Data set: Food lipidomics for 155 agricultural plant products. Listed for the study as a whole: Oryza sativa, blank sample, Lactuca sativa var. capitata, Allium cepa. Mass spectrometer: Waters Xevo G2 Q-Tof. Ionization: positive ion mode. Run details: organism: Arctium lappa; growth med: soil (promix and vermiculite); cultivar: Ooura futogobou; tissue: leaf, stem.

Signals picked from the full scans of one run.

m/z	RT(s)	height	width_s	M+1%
294.2171	54	6.0e2	4	-
170.1304	54	4.3e2	6	-
253.1746	54	3.4e2	2	-
241.2036	54	3.0e2	3	-
181.1239	54	1.4e3	6	-
149.0215	54	4.3e2	2	-
191.1855	54	3.5e2	2	-
209.1889	54	3.0e2	2	-
153.1291	55	4.3e2	2	-
275.1975	55	1.1e3	5	27
155.1047	56	3.9e2	2	-
170.1279	56	5.0e2	1	-
147.9356	57	3.4e2	2	-
294.2062	57	6.0e2	1	-
197.0019	57	5.1e2	7	-
294.2131	57	7.5e2	4	-
275.2024	57	5.6e2	2	-
170.1302	58	3.7e2	4	-
144.9823	58	8.7e2	7	-
217.1588	58	5.2e2	2	-
167.0863	58	3.1e2	2	-
207.1739	59	4.8e2	1	-
188.9549	59	4.7e2	2	-
147.9280	59	6.4e2	4	-
189.1649	59	5.2e2	2	-
165.0704	59	4.9e2	3	-
235.1673	59	1.3e3	6	-
171.1436	60	3.9e2	2	-
207.1657	60	3.9e2	2	-
149.9263	60	3.3e2	2	-
171.1515	60	3.9e2	2	-
199.1486	60	3.4e2	2	-
207.1756	60	5.1e2	1	-
188.9581	61	8.1e2	5	-
146.9790	61	3.7e2	1	-
149.0211	61	3.5e2	4	-
189.1591	61	4.1e2	1	-
170.1246	61	8.8e2	2	-
182.9887	61	3.2e2	3	-
229.1232	61	3.1e2	2	-
181.1022	62	6.4e2	5	-
171.1497	62	3.2e2	3	-
190.9563	62	8.3e2	10	-
166.0790	62	4.8e2	4	-
217.1628	62	7.9e2	2	-
149.9313	63	8.5e2	8	-
181.0998	63	7.4e2	6	-
758.4740	63	2.9e2	2	-
207.1717	63	6.3e2	3	-
166.0749	63	5.5e2	3	-
221.1163	63	4.7e2	4	-
217.1547	63	4.4e2	3	-
229.1274	63	3.8e2	2	-
235.1709	63	1.1e3	2	-
165.0727	63	4.3e2	2	-
170.1297	63	5.2e2	8	-
327.2347	64	3.8e2	1	-
182.9861	64	6.1e2	1	-
229.1239	64	3.4e2	2	-
118.0860	65	5.3e2	3	16
197.0034	65	3.4e2	3	-
169.0850	65	2.9e2	1	-
147.9350	66	5.6e2	1	-
297.1921	66	3.4e2	2	-
146.9790	66	2.8e2	4	-
229.1271	67	3.2e2	2	-
601.4120	67	3.0e2	1	-
188.9571	67	5.9e2	3	-
169.0831	67	4.0e2	2	-
171.1466	67	3.0e2	6	-
147.9306	68	9.9e2	7	-
293.2022	68	2.8e2	3	-
275.2009	68	5.4e2	2	-
197.0015	69	6.3e2	5	-
171.1498	69	3.1e2	2	-
155.9763	69	3.0e2	7	-
139.0430	70	3.2e2	2	-
188.9487	70	2.8e2	2	-
309.2234	70	2.8e2	1	-
618.4280	71	4.4e2	2	-
601.4196	71	4.1e2	3	-
170.1327	71	4.8e2	2	-
293.2123	71	4.1e2	3	-
170.1258	71	6.7e2	3	-
147.9342	71	6.2e2	2	-
453.3040	72	7.7e2	1	-
275.2025	72	5.8e2	4	-
277.2192	72	5.8e2	4	-
118.0878	72	4.2e2	5	-
190.9588	72	6.0e2	2	-
695.3953	73	3.0e2	3	-
317.2918	74	5.6e2	2	-
353.2687	74	4.6e2	5	-
199.1642	74	3.2e2	3	-
190.9561	74	7.3e2	3	-
633.4128	74	3.0e2	2	-
316.3214	75	7.4e2	2	-
161.1299	75	5.1e2	2	-
169.1343	75	3.4e2	1	-
219.1778	75	4.1e2	2	-
181.1210	75	3.0e2	5	-
147.9244	75	5.4e2	3	-
281.1673	75	4.3e2	2	-
699.3395	75	3.2e2	3	-
532.3294	75	3.1e2	3	-
147.9309	76	7.0e2	5	-
293.2089	76	3.3e2	2	-
695.4208	76	3.1e2	1	-
146.9792	76	3.0e2	3	-
301.2343	76	2.9e2	2	-
161.1350	76	5.7e2	3	-
383.2501	76	3.0e2	2	-
694.3711	76	5.8e2	2	-
694.3977	77	1.3e3	3	-
299.2200	77	1.1e3	7	28
161.1308	77	6.2e2	2	-
219.1756	77	4.0e2	2	-
191.0706	78	5.4e2	3	-
601.4190	78	3.7e2	6	-
171.1505	78	3.3e2	2	-
188.9568	78	8.1e2	6	-
170.1304	78	6.1e2	7	-
615.4033	78	4.9e2	1	-
118.0889	78	3.7e2	3	-
181.1244	78	3.4e2	4	-
353.2744	78	3.3e2	2	-
301.1409	78	3.1e2	5	-
313.2383	78	3.4e2	2	-
209.0820	79	1.3e3	6	-
197.0038	79	3.8e2	4	-
601.4359	79	2.8e2	3	-
265.1436	79	9.2e2	6	-
167.0339	79	4.8e2	3	-
383.2581	80	6.8e2	3	-
144.9827	80	6.3e2	2	-
518.3390	80	3.3e2	2	-
144.9861	80	4.2e2	3	-
149.9312	80	8.4e2	9	-
699.3499	81	2.9e2	4	-
316.2910	81	1.1e3	2	-
146.9819	81	4.8e2	2	-
365.2679	81	3.3e2	1	-
190.9600	81	7.8e2	4	-
313.2346	82	7.9e2	4	-
619.4143	82	3.2e2	2	-
147.9329	82	8.0e2	4	-
197.0035	82	4.6e2	2	-
618.4246	82	3.8e2	3	-
518.3219	83	1.2e3	6	32
171.1530	83	3.9e2	2	-
601.4201	84	8.7e2	5	-
197.0013	84	3.3e2	2	-
999.2825	84	7.3e2	2	-
602.4152	84	5.7e2	1	-
279.1566	84	3.3e2	3	-
315.2546	84	3.3e2	2	-
999.3062	84	9.0e2	2	-
1000.3051	85	1.4e3	2	-
633.3985	85	7.2e2	2	-
600.4092	85	1.0e3	7	-
1000.5432	85	5.8e2	3	-
1333.0670	85	2.8e2	5	-
241.1993	85	2.8e2	2	-
999.2956	86	7.8e2	2	-
147.9298	86	6.6e2	3	-
518.3320	86	9.1e2	2	-
188.9589	86	6.9e2	2	-
483.3125	86	6.3e2	5	-
279.2302	86	5.7e2	1	-
181.1233	86	3.6e2	2	-
1003.5589	86	5.6e2	2	-
1000.8131	86	3.7e2	1	-
149.9315	87	9.1e2	7	-
500.3343	87	3.8e2	4	-
332.3311	87	3.2e2	2	-
146.9840	87	3.1e2	2	-
602.4207	87	2.9e2	3	-
1000.3052	87	7.7e2	1	-
483.3067	87	6.4e2	2	-
618.4347	87	5.0e2	1	-
139.0414	87	2.8e2	2	-
602.3707	87	5.6e2	2	-
227.1977	87	2.8e2	2	-
759.4340	87	3.7e2	2	-
717.4229	87	3.2e2	1	-
410.2782	88	1.2e3	3	-
277.2201	88	4.1e2	5	-
355.2818	88	3.9e2	2	-
188.9616	88	6.1e2	3	-
279.2327	88	5.4e2	4	-
518.3093	88	5.4e2	2	-
320.3020	88	3.0e2	4	-
277.2134	89	6.5e2	4	-
155.1070	89	4.1e2	4	-
181.1193	89	3.1e2	4	-
623.2080	89	4.1e2	2	-
621.2170	89	4.1e2	4	-
832.6073	90	1.4e3	4	48
515.3223	90	1.2e3	5	-
553.2718	90	1.1e3	7	-
